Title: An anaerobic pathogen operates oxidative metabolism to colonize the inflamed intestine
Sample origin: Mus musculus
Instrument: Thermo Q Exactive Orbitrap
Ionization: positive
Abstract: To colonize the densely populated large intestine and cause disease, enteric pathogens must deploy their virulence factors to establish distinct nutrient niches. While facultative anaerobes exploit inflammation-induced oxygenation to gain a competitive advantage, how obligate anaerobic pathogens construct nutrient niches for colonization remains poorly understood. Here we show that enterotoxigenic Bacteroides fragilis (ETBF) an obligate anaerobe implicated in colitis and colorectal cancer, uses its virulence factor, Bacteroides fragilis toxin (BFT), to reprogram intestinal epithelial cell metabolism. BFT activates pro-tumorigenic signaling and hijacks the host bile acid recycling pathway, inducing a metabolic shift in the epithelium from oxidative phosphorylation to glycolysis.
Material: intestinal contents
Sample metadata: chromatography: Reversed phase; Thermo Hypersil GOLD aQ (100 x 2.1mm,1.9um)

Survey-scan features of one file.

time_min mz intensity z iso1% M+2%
1.05 305.109 1.7e6 - - -
1.05 386.167 1.5e6 - - -
1.05 204.098 1.4e6 - - -
1.05 325.160 1.4e6 - - -
1.05 181.108 1.4e6 - - -
1.05 361.208 1.4e6 - - -
1.05 275.135 1.3e6 - - -
1.05 273.156 1.3e6 - - -
1.05 295.114 1.3e6 - - -
1.05 516.191 1.2e6 - - -
1.05 482.198 1.2e6 - - -
1.05 362.130 1.1e6 - - -
1.05 180.087 1.1e6 - - -
1.05 308.109 1.1e6 - - -
1.05 402.161 9.2e5 - - -
1.05 74.024 8.5e5 - - -
1.05 193.082 8.5e5 - - -
1.05 398.203 8.4e5 - - -
1.05 358.208 8.1e5 - - -
1.05 187.624 7.8e5 - - -
1.05 164.092 7.7e5 - - -
1.05 254.113 7.5e5 - - -
1.05 309.129 7.5e5 - - -
1.06 248.088 8.0e6 - - -
1.06 166.053 7.2e6 1 6 -
1.06 376.146 3.5e6 1 14 -
1.06 176.139 3.0e6 - - -
1.06 157.061 2.7e6 - - -
1.06 310.114 1.9e6 - - -
1.06 221.113 1.6e6 - - -
1.06 159.113 1.4e6 - - -
1.06 490.177 1.2e6 - - -
1.06 247.140 1.1e6 - - -
1.06 434.224 7.8e5 - - -
1.06 652.229 7.5e5 - - -
1.06 367.135 7.4e5 - - -
1.06 278.098 2.4e6 - - -
1.06 361.183 2.1e6 - - -
1.06 335.120 2.0e6 - - -
1.06 391.182 1.5e6 - - -
